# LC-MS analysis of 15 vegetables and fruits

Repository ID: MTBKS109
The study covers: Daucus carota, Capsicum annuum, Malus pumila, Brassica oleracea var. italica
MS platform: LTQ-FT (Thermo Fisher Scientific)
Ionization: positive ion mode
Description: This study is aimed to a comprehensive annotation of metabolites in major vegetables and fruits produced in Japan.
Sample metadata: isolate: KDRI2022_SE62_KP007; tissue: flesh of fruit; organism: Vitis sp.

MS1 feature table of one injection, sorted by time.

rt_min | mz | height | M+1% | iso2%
5.18 | 199.988 | 4.9e4 | - | -
5.31 | 224.011 | 2.3e4 | - | -
5.38 | 227.982 | 2.6e4 | - | -
5.90 | 249.206 | 2.4e4 | - | -
6.50 | 675.749 | 3.3e4 | - | -
6.50 | 673.221 | 2.6e4 | - | -
6.76 | 324.206 | 3.5e4 | - | -
9.53 | 424.956 | 1.4e5 | - | -
9.59 | 192.061 | 3.7e5 | - | -
9.59 | 197.040 | 1.7e5 | - | -
9.59 | 539.932 | 1.2e5 | - | -
9.59 | 964.827 | 1.0e5 | - | -
9.59 | 967.406 | 8.6e4 | - | -
9.59 | 327.985 | 8.1e4 | - | -
9.59 | 194.059 | 5.2e4 | - | -
9.63 | 265.015 | 1.0e6 | 26 | 30
9.63 | 241.999 | 4.3e5 | 25 | 29
9.63 | 280.993 | 3.4e5 | - | -
9.63 | 677.019 | 2.4e5 | - | -
9.63 | 614.739 | 1.8e5 | - | -
9.63 | 257.977 | 1.8e5 | - | -
9.63 | 750.203 | 1.7e5 | - | -
9.63 | 747.090 | 1.6e5 | - | -
9.63 | 843.097 | 1.5e5 | - | -
9.63 | 151.035 | 1.4e5 | - | -
9.63 | 425.953 | 1.3e5 | - | -
9.63 | 671.967 | 1.2e5 | - | -
9.63 | 218.983 | 8.8e4 | - | -
9.63 | 967.418 | 8.5e4 | - | -
9.63 | 615.788 | 8.5e4 | - | -
9.63 | 613.690 | 7.8e4 | - | -
9.63 | 610.569 | 7.7e4 | - | -
9.63 | 394.973 | 7.6e4 | - | -
9.63 | 538.934 | 7.2e4 | - | -
9.63 | 426.952 | 6.4e4 | - | -
9.63 | 749.417 | 5.5e4 | - | -
9.63 | 750.992 | 4.1e4 | - | -
9.67 | 673.222 | 2.5e5 | - | -
9.67 | 612.646 | 1.5e5 | - | -
9.67 | 169.046 | 1.4e5 | - | -
9.67 | 748.643 | 1.3e5 | - | -
9.67 | 674.484 | 8.8e4 | - | -
9.67 | 208.039 | 8.0e4 | - | -
9.67 | 213.018 | 7.9e4 | - | -
9.67 | 846.065 | 7.8e4 | - | -
9.67 | 193.062 | 3.4e4 | - | -
10.29 | 828.297 | 3.6e4 | - | -
10.29 | 324.206 | 3.2e4 | - | -
10.29 | 666.242 | 2.9e4 | - | -
10.47 | 147.113 | 3.6e4 | - | -
10.56 | 295.149 | 3.6e5 | 11 | -
10.56 | 309.165 | 4.1e4 | - | -
10.86 | 694.679 | 2.2e5 | - | -
10.86 | 526.757 | 2.1e5 | - | -
10.86 | 610.719 | 2.1e5 | - | -
10.86 | 442.795 | 1.9e5 | - | -
10.86 | 862.604 | 1.8e5 | - | -
10.86 | 778.641 | 1.6e5 | - | -
10.86 | 696.678 | 1.5e5 | - | -
10.86 | 651.795 | 1.5e5 | - | -
10.86 | 358.834 | 1.3e5 | - | -
10.86 | 274.873 | 1.2e5 | - | -
10.86 | 528.755 | 1.1e5 | - | -
10.86 | 546.728 | 1.1e5 | - | -
10.86 | 630.691 | 9.7e4 | - | -
10.86 | 948.566 | 9.6e4 | - | -
10.86 | 668.676 | 7.8e4 | - | -
10.86 | 483.872 | 7.4e4 | - | -
10.86 | 735.757 | 5.6e4 | - | -
10.93 | 542.731 | 1.1e6 | 7 | 52
10.93 | 290.847 | 1.0e6 | - | -
10.93 | 458.770 | 7.8e5 | - | -
10.93 | 626.692 | 6.9e5 | - | -
10.93 | 374.808 | 6.4e5 | - | -
10.93 | 710.654 | 5.9e5 | 19 | 66
10.93 | 206.886 | 4.3e5 | - | -
10.93 | 628.691 | 4.2e5 | - | -
10.93 | 878.579 | 3.7e5 | - | -
10.93 | 460.768 | 3.7e5 | - | -
10.93 | 794.616 | 3.7e5 | - | -
10.93 | 880.575 | 3.2e5 | - | -
10.93 | 796.613 | 3.1e5 | - | -
10.93 | 292.845 | 2.9e5 | - | -
10.93 | 376.806 | 2.3e5 | - | -
10.93 | 964.534 | 1.8e5 | - | -
10.93 | 567.833 | 1.1e5 | - | -
10.93 | 964.819 | 9.7e4 | - | -
10.93 | 653.794 | 9.5e4 | - | -
10.93 | 399.911 | 6.8e4 | - | -
10.93 | 444.796 | 6.1e4 | - | -
10.93 | 462.769 | 5.3e4 | - | -
11.00 | 287.161 | 5.1e4 | - | -
11.00 | 168.930 | 3.5e4 | - | -
11.15 | 548.920 | 4.5e5 | - | -
11.15 | 464.958 | 4.1e5 | - | -
11.15 | 380.997 | 4.1e5 | - | -
11.15 | 251.030 | 3.7e5 | - | -
11.15 | 334.992 | 2.7e5 | - | -
11.15 | 747.092 | 1.6e5 | - | -
11.15 | 967.409 | 1.3e5 | - | -
11.15 | 1124.109 | 1.1e5 | - | -
11.21 | 387.186 | 2.2e6 | - | -
11.21 | 561.297 | 2.0e6 | - | -
11.21 | 213.075 | 1.2e6 | - | -
11.21 | 425.142 | 7.9e5 | - | -
11.21 | 297.036 | 5.9e5 | - | -
11.21 | 614.739 | 5.5e5 | - | -
11.21 | 673.221 | 4.9e5 | - | -
11.21 | 750.204 | 4.5e5 | - | -
11.21 | 671.964 | 3.8e5 | - | -
11.21 | 748.645 | 3.3e5 | - | -
11.21 | 610.568 | 2.4e5 | - | -
11.21 | 962.244 | 2.3e5 | - | -
11.21 | 615.792 | 2.0e5 | - | -
11.21 | 562.952 | 2.0e5 | - | -
11.21 | 846.062 | 1.9e5 | - | -
11.21 | 839.164 | 1.5e5 | - | -
11.27 | 349.230 | 3.0e6 | - | -
11.27 | 175.119 | 3.0e6 | - | -
11.27 | 697.453 | 2.2e6 | - | -
11.27 | 523.342 | 2.2e6 | - | -
11.27 | 675.749 | 4.5e5 | - | -
11.27 | 612.644 | 2.7e5 | - | -
11.27 | 613.689 | 1.9e5 | - | -
11.27 | 959.682 | 1.3e5 | - | -
11.27 | 751.777 | 1.2e5 | - | -
11.27 | 847.053 | 9.9e4 | - | -
11.27 | 966.111 | 5.3e4 | - | -
11.33 | 337.171 | 1.4e6 | - | -
11.33 | 609.259 | 6.0e5 | - | -
11.33 | 447.197 | 1.5e5 | - | -
11.40 | 435.148 | 4.8e5 | - | -
11.40 | 846.822 | 4.4e4 | - | -
11.46 | 298.992 | 1.8e5 | - | -
11.46 | 693.266 | 6.8e4 | - | -
11.46 | 533.115 | 2.9e4 | - | -
11.52 | 557.111 | 1.6e5 | - | -
11.52 | 336.068 | 3.7e4 | - | -
11.57 | 624.197 | 5.2e5 | 22 | -
11.57 | 336.140 | 4.1e5 | - | -
11.57 | 381.079 | 4.0e5 | 12 | -
11.57 | 596.169 | 1.8e5 | - | -
11.57 | 418.155 | 1.6e5 | - | -
11.57 | 484.142 | 1.2e5 | - | -
11.57 | 723.195 | 5.5e4 | - | -
11.57 | 402.055 | 5.5e4 | - | -
11.63 | 448.165 | 1.6e6 | 18 | -
11.63 | 366.079 | 6.6e5 | 9 | -
11.63 | 603.152 | 2.1e5 | 22 | -
11.63 | 605.018 | 2.6e4 | - | -
11.69 | 441.100 | 5.1e5 | - | -
11.69 | 279.047 | 2.2e5 | - | -
11.69 | 261.037 | 1.6e5 | - | -
11.69 | 641.108 | 1.2e5 | - | -
11.69 | 617.132 | 9.0e4 | - | -
11.69 | 521.066 | 8.9e4 | - | -
11.69 | 559.022 | 7.1e4 | - | -
11.69 | 243.026 | 4.0e4 | - | -
11.75 | 394.074 | 1.7e5 | - | -
11.75 | 476.160 | 1.5e5 | - | -
11.81 | 350.084 | 1.5e5 | - | -
11.81 | 432.170 | 1.1e5 | - | -
11.88 | 407.105 | 2.8e5 | - | -
11.88 | 147.076 | 1.8e5 | - | -
11.88 | 569.158 | 8.1e4 | - | -
11.88 | 489.191 | 6.2e4 | - | -
11.94 | 293.145 | 1.6e5 | - | -
11.94 | 562.951 | 3.0e4 | - | -
11.98 | 1124.122 | 4.3e4 | - | -
12.02 | 364.100 | 1.3e5 | - | -
12.02 | 747.092 | 9.0e4 | - | -
12.02 | 1124.110 | 5.0e4 | - | -
12.05 | 390.160 | 1.5e5 | - | -
12.05 | 446.184 | 7.4e4 | - | -
12.05 | 964.820 | 7.3e4 | - | -
12.05 | 380.093 | 7.2e4 | - | -
12.09 | 462.181 | 1.1e5 | - | -
12.12 | 252.108 | 6.9e4 | - | -
12.12 | 388.094 | 3.7e4 | - | -
12.18 | 279.047 | 8.4e5 | - | -
12.18 | 441.100 | 7.0e5 | - | -
12.18 | 490.176 | 2.4e5 | - | -
12.18 | 261.037 | 2.3e5 | - | -
12.18 | 148.060 | 1.7e5 | - | -
12.18 | 603.152 | 1.3e5 | - | -
12.18 | 258.110 | 9.6e4 | - | -
12.18 | 266.123 | 7.5e4 | - | -
12.18 | 270.118 | 5.1e4 | - | -
12.22 | 966.116 | 2.8e4 | - | -
12.28 | 667.228 | 9.7e5 | 28 | 8
12.28 | 685.238 | 9.3e5 | 28 | 8
12.28 | 829.281 | 1.6e5 | - | -
12.28 | 847.291 | 1.3e5 | - | -
12.28 | 523.185 | 8.4e4 | - | -
12.33 | 343.123 | 2.6e6 | 14 | 3
12.33 | 361.134 | 1.5e5 | - | -
12.33 | 309.128 | 5.4e4 | - | -
12.43 | 284.079 | 1.1e5 | - | -
12.43 | 265.092 | 9.2e4 | - | -
12.48 | 974.324 | 6.2e4 | - | -
12.53 | 505.175 | 1.1e6 | 23 | 6
12.59 | 964.827 | 1.8e5 | - | -
12.59 | 967.421 | 1.6e5 | - | -
12.59 | 613.691 | 1.2e5 | - | -
12.59 | 321.516 | 6.2e4 | - | -
12.59 | 325.032 | 5.5e4 | - | -
12.64 | 649.217 | 9.8e6 | 29 | 8
12.64 | 487.165 | 3.1e6 | 23 | 5
12.64 | 289.091 | 1.6e6 | 16 | -
12.64 | 307.102 | 7.4e5 | 16 | -
12.64 | 204.086 | 5.1e5 | 13 | -
12.64 | 811.270 | 4.0e5 | - | -
12.64 | 677.023 | 3.8e5 | - | -
12.64 | 673.219 | 3.4e5 | - | -
12.64 | 271.081 | 2.8e5 | - | -
12.64 | 671.962 | 2.2e5 | - | -
12.64 | 610.561 | 1.9e5 | - | -
12.64 | 748.641 | 1.8e5 | - | -
12.64 | 959.668 | 1.5e5 | - | -
12.64 | 615.794 | 1.2e5 | - | -
12.64 | 259.081 | 1.2e5 | - | -
12.64 | 325.042 | 7.4e4 | - | -
12.64 | 749.417 | 6.4e4 | - | -
12.64 | 325.201 | 4.7e4 | - | -
12.68 | 325.112 | 4.4e7 | 14 | 3
12.68 | 451.144 | 3.7e5 | - | -
12.68 | 675.751 | 3.7e5 | - | -
12.68 | 750.205 | 2.8e5 | - | -
12.68 | 469.154 | 2.4e5 | - | -
12.68 | 747.088 | 2.2e5 | - | -
12.68 | 843.096 | 2.1e5 | - | -
12.68 | 847.076 | 1.2e5 | - | -
12.68 | 670.705 | 9.9e4 | - | -
12.68 | 247.080 | 9.4e4 | - | -
12.68 | 198.097 | 6.8e4 | - | -
12.74 | 612.645 | 2.5e5 | - | -
12.74 | 674.483 | 1.6e5 | - | -
12.74 | 388.181 | 1.1e5 | - | -
12.74 | 325.170 | 1.0e5 | - | -
12.74 | 325.052 | 5.8e4 | - | -
12.74 | 325.220 | 4.5e4 | - | -
12.78 | 342.139 | 4.7e5 | - | -
12.78 | 525.121 | 3.6e5 | 25 | -
12.78 | 145.049 | 1.7e5 | - | -
12.78 | 812.273 | 1.3e5 | - | -
12.78 | 325.062 | 9.6e4 | - | -
12.83 | 504.192 | 3.2e5 | - | -
12.83 | 363.069 | 2.7e5 | - | -
12.83 | 687.173 | 2.6e5 | - | -
12.83 | 423.090 | 1.5e5 | - | -
12.83 | 446.184 | 7.3e4 | - | -
12.83 | 706.187 | 5.6e4 | - | -
12.89 | 666.244 | 2.3e5 | - | -
12.89 | 219.026 | 2.1e5 | - | -
12.89 | 828.299 | 1.1e5 | - | -
12.94 | 381.079 | 9.2e5 | 16 | -
13.07 | 522.202 | 3.8e5 | - | -
13.07 | 543.131 | 3.4e5 | 23 | -
13.07 | 705.181 | 2.0e5 | - | -
13.07 | 684.255 | 1.8e5 | - | -
13.07 | 295.065 | 1.4e5 | - | -
13.11 | 343.123 | 4.1e5 | 18 | -
13.11 | 959.679 | 8.6e4 | - | -
13.11 | 973.315 | 5.6e4 | - | -
13.15 | 667.227 | 3.1e5 | 33 | -
13.15 | 829.281 | 1.3e5 | - | -
13.15 | 685.240 | 1.1e5 | - | -
13.20 | 458.186 | 9.7e6 | 20 | 4
13.20 | 620.238 | 9.6e5 | 27 | -
13.20 | 800.304 | 3.6e5 | 25 | -
13.20 | 440.176 | 3.1e5 | - | -
13.20 | 231.134 | 2.5e5 | - | -
13.20 | 296.134 | 2.5e5 | - | -
13.20 | 602.228 | 2.0e5 | - | -
13.20 | 116.071 | 6.0e4 | - | -
13.25 | 846.299 | 6.5e4 | - | -
13.25 | 458.253 | 3.0e4 | - | -
13.30 | 864.308 | 5.7e4 | - | -
13.30 | 457.123 | 3.6e4 | - | -
13.35 | 723.194 | 2.8e5 | 28 | -
13.35 | 712.198 | 2.0e5 | - | -
13.35 | 883.254 | 2.0e5 | - | -
13.35 | 163.060 | 1.7e5 | - | -
13.35 | 783.214 | 1.2e5 | - | -
13.35 | 541.141 | 1.1e5 | - | -
13.41 | 360.149 | 7.8e5 | 14 | -
13.41 | 738.150 | 2.7e5 | 32 | -
13.41 | 702.265 | 2.6e5 | 27 | -
13.41 | 576.097 | 9.0e4 | - | -
13.46 | 383.077 | 5.8e4 | - | -
13.46 | 546.050 | 5.4e4 | - | -
13.46 | 441.097 | 3.5e4 | - | -
13.51 | 363.068 | 7.4e4 | - | -
13.51 | 138.055 | 5.4e4 | - | -
13.51 | 383.998 | 5.0e4 | - | -
13.51 | 222.097 | 3.9e4 | - | -
13.57 | 279.047 | 3.4e4 | - | -
13.57 | 885.262 | 2.5e4 | - | -
13.63 | 385.006 | 2.8e4 | - | -
13.70 | 198.097 | 3.5e4 | - | -
13.70 | 379.087 | 2.9e4 | - | -
13.76 | 351.068 | 2.6e5 | 13 | -
13.76 | 330.139 | 1.8e5 | - | -
13.76 | 307.124 | 6.2e4 | - | -
13.76 | 219.026 | 5.4e4 | - | -
13.80 | 605.202 | 1.9e5 | - | -
13.80 | 295.102 | 1.2e5 | - | -
13.80 | 263.087 | 1.0e5 | - | -
13.80 | 575.192 | 6.8e4 | - | -
13.80 | 414.044 | 6.4e4 | - | -
13.86 | 272.087 | 4.8e5 | - | -
13.86 | 385.092 | 5.5e4 | - | -
13.93 | 580.153 | 5.8e5 | - | -
13.93 | 550.143 | 2.5e5 | - | -
13.93 | 238.038 | 2.4e5 | - | -
13.93 | 278.123 | 1.7e5 | - | -
14.07 | 314.108 | 2.7e5 | - | -
14.07 | 335.037 | 1.8e5 | - | -
14.07 | 967.405 | 4.9e4 | - | -
14.07 | 839.169 | 4.2e4 | - | -
14.07 | 1127.641 | 2.4e4 | - | -
14.13 | 291.129 | 3.5e6 | 10 | -
14.13 | 607.207 | 1.3e6 | 23 | -
14.13 | 279.071 | 1.0e6 | 11 | -
14.13 | 664.115 | 3.3e5 | - | -
14.13 | 475.164 | 2.0e5 | - | -
14.13 | 441.123 | 1.8e5 | - | -
14.13 | 750.204 | 1.4e5 | - | -
14.13 | 256.081 | 1.3e5 | - | -
14.13 | 612.646 | 1.2e5 | - | -
14.13 | 457.155 | 9.9e4 | - | -
14.13 | 964.823 | 9.9e4 | - | -
14.13 | 1124.113 | 4.9e4 | - | -
14.13 | 342.139 | 4.0e4 | - | -
14.19 | 308.091 | 1.0e6 | 8 | -
14.19 | 460.202 | 2.9e5 | - | -
14.19 | 298.149 | 2.7e5 | - | -
14.19 | 280.139 | 2.2e5 | - | -
14.19 | 674.481 | 7.0e4 | - | -
14.34 | 413.121 | 3.2e4 | - | -
14.40 | 274.092 | 6.6e4 | - | -
14.40 | 251.069 | 5.2e4 | - | -
14.40 | 339.050 | 2.6e4 | - | -
14.47 | 344.090 | 1.7e5 | - | -
14.47 | 573.152 | 8.2e4 | - | -
14.47 | 649.219 | 5.9e4 | - | -
14.47 | 330.057 | 2.7e4 | - | -
14.54 | 368.003 | 5.7e4 | - | -
14.54 | 237.060 | 2.6e4 | - | -
14.61 | 242.990 | 6.1e4 | - | -
14.61 | 414.045 | 5.4e4 | - | -
14.61 | 312.111 | 4.2e4 | - | -
14.61 | 321.165 | 2.5e4 | - | -
14.61 | 222.061 | 2.4e4 | - | -
14.69 | 473.072 | 2.5e4 | - | -
14.77 | 381.079 | 1.5e5 | - | -
14.77 | 219.026 | 4.4e4 | - | -
14.77 | 385.092 | 3.8e4 | - | -
14.97 | 365.105 | 2.5e4 | - | -
14.97 | 369.010 | 2.5e4 | - | -
15.02 | 492.173 | 4.4e4 | - | -
15.02 | 150.058 | 3.2e4 | - | -
15.08 | 426.008 | 8.3e4 | - | -
15.08 | 397.056 | 4.6e4 | - | -
15.08 | 361.153 | 2.4e4 | - | -
15.16 | 607.079 | 6.7e4 | 29 | -
15.16 | 747.088 | 3.3e4 | - | -
15.24 | 427.016 | 7.9e4 | 16 | 18
15.24 | 589.078 | 5.8e4 | - | -
15.31 | 423.017 | 3.7e4 | - | -
15.31 | 612.646 | 3.5e4 | - | -
15.31 | 618.032 | 3.0e4 | - | -
15.31 | 967.424 | 2.3e4 | - | -
15.39 | 230.990 | 1.7e5 | - | -
15.39 | 437.972 | 1.3e5 | - | -
15.39 | 409.018 | 1.2e5 | 12 | -
15.39 | 619.042 | 1.0e5 | 28 | -
15.39 | 438.979 | 7.6e4 | - | -
15.39 | 618.038 | 3.5e4 | - | -
15.39 | 588.060 | 3.3e4 | - | -
15.39 | 234.060 | 2.8e4 | - | -
15.46 | 210.060 | 1.5e5 | - | -
15.46 | 675.750 | 5.3e4 | - | -
15.46 | 215.016 | 2.8e4 | - | -
15.54 | 193.034 | 8.8e4 | - | -
15.60 | 962.243 | 2.3e4 | - | -
15.67 | 238.092 | 2.4e4 | - | -
15.76 | 748.643 | 2.7e4 | - | -
16.65 | 368.003 | 3.5e4 | - | -
17.55 | 291.129 | 3.4e4 | - | -
17.76 | 843.096 | 2.6e4 | - | -
18.62 | 182.081 | 4.2e4 | - | -
18.70 | 524.196 | 3.9e4 | 24 | -
18.78 | 843.098 | 2.7e4 | - | -
18.93 | 385.091 | 3.6e4 | - | -
18.93 | 362.144 | 2.8e4 | - | -
19.41 | 677.019 | 3.8e4 | - | -
19.62 | 414.045 | 4.7e4 | - | -
19.69 | 750.204 | 2.7e4 | - | -
20.27 | 163.060 | 1.0e5 | - | -
